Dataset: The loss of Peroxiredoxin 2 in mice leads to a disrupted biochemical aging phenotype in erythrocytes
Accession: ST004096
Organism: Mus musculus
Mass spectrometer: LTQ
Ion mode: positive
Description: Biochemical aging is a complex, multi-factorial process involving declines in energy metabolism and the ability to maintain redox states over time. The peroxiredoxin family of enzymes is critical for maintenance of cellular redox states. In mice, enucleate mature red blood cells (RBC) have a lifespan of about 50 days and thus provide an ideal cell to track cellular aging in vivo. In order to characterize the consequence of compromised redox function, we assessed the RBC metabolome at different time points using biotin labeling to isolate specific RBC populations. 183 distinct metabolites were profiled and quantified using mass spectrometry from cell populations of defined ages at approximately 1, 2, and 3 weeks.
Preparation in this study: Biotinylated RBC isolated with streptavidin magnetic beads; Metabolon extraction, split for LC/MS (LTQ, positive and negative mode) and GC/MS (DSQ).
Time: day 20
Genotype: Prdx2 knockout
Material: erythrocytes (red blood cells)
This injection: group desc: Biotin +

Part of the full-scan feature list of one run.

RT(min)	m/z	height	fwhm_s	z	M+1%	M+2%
0.53	151.0	1.5e5	4	-	-	-
0.55	105.0	9.6e4	4	-	-	-
0.55	119.0	7.6e4	4	-	-	-
0.56	166.9	9.4e4	4	-	-	-
0.57	147.1	2.3e5	2	1	14	-
0.57	133.0	7.4e4	4	-	-	-
0.61	598.6	1.1e5	5	-	-	-
0.61	446.8	1.1e5	4	-	-	-
0.63	698.5	1.6e5	3	1	28	-
0.63	750.5	1.0e5	5	1	20	23
0.63	514.7	7.2e4	4	-	-	-
0.63	206.9	2.4e5	3	1	12	27
0.63	562.5	2.0e5	3	1	16	-
0.63	614.6	1.7e5	3	1	22	-
0.63	714.4	1.3e5	3	1	39	-
0.63	682.5	1.2e5	3	1	27	30
0.63	834.5	8.8e4	3	1	25	-
0.63	290.8	8.3e4	3	-	-	-
0.63	666.6	7.7e4	4	-	-	-
0.63	648.6	6.7e4	3	-	-	-
0.63	417.3	6.6e4	5	1	32	-
0.63	866.4	6.5e4	2	1	59	-
0.64	107.0	1.1e6	4	1	2	9
0.64	190.9	8.7e5	3	1	3	13
0.64	123.0	7.1e5	3	-	-	-
0.64	168.8	4.8e5	3	-	-	-
0.64	326.7	4.3e5	3	1	6	16
0.64	258.9	4.1e5	4	1	7	14
0.64	242.9	4.0e5	4	1	4	12
0.64	152.8	3.7e5	3	1	10	13
0.64	342.7	3.6e5	3	1	7	22
0.64	274.8	2.9e5	3	1	7	22
0.64	478.7	2.7e5	3	1	12	25
0.64	410.7	2.6e5	3	-	-	-
0.64	310.8	2.4e5	4	1	7	14
0.64	159.0	2.3e5	5	-	-	-
0.64	462.7	2.2e5	4	1	10	21
0.64	546.6	2.2e5	3	1	15	25
0.64	494.6	2.2e5	3	1	12	-
0.64	630.5	2.0e5	3	1	24	-
0.64	646.5	1.5e5	3	1	27	-
0.64	426.6	1.5e5	3	1	8	-
0.64	530.7	1.5e5	4	-	-	-
0.64	358.7	1.4e5	3	-	-	-
0.64	766.4	1.3e5	3	1	34	-
0.64	378.7	1.3e5	4	-	-	-
0.64	578.5	1.3e5	3	1	18	-
0.64	125.0	1.2e5	3	-	-	-
0.64	782.5	1.1e5	3	1	44	-
0.64	632.6	9.8e4	2	-	-	-
0.64	850.4	9.4e4	3	1	32	-
0.64	510.6	9.4e4	3	-	-	-
0.64	564.6	9.0e4	3	1	39	-
0.64	137.0	8.6e4	5	-	-	-
0.64	798.4	8.5e4	2	1	25	-
0.64	730.4	7.7e4	3	1	34	-
0.64	496.7	7.2e4	3	1	18	-
0.64	784.5	6.5e4	3	1	31	-
0.65	189.2	1.7e6	1	-	-	-
0.65	174.9	6.7e5	4	1	6	8
0.65	227.0	2.7e5	4	-	-	-
0.65	294.9	1.2e5	5	-	-	-
0.65	211.1	6.5e4	2	-	-	-
0.65	104.1	7.6e5	1	1	8	23
0.65	246.2	7.0e4	2	1	20	-
0.66	185.1	1.1e5	1	-	-	-
0.66	147.1	1.3e6	2	1	14	-
0.67	210.1	3.5e5	2	-	-	-
0.67	226.1	2.9e5	3	-	-	-
0.67	131.0	1.0e5	3	-	-	-
0.67	383.6	9.6e4	3	-	-	-
0.67	99.2	9.1e4	4	-	-	-
0.67	216.1	7.7e4	2	-	-	-
0.67	277.0	6.7e4	2	1	21	-
0.68	258.1	8.8e5	2	-	-	-
0.68	285.3	5.4e5	3	-	-	-
0.68	117.0	1.2e5	3	-	-	-
0.68	397.0	1.2e5	3	1	27	-
0.68	120.1	1.1e5	2	-	-	-
0.68	396.1	8.5e4	4	-	-	-
0.68	132.1	7.3e4	2	-	-	-
0.68	268.1	7.0e4	3	-	-	-
0.69	285.9	1.5e6	3	1	7	3
0.69	472.7	1.9e5	3	1	18	-
0.69	162.2	1.1e5	2	-	-	-
0.69	201.2	9.3e4	3	-	-	-
0.69	170.1	1.1e6	3	1	9	3
0.69	356.9	7.2e5	2	1	16	-
0.69	205.1	5.6e5	4	1	12	-
0.69	202.0	4.3e5	2	1	11	17
0.69	374.8	3.9e5	3	1	16	5
0.69	152.1	3.3e5	3	-	-	-
0.69	339.1	2.8e5	2	1	17	5
0.69	187.9	1.7e5	3	-	-	-
0.69	219.9	1.6e5	3	1	15	-
0.69	338.2	8.3e4	2	-	-	-
0.69	187.1	8.2e4	4	-	-	-
0.69	355.3	7.7e4	2	-	-	-
0.70	118.1	7.7e5	2	1	9	-
0.70	356.2	2.2e5	2	-	-	-
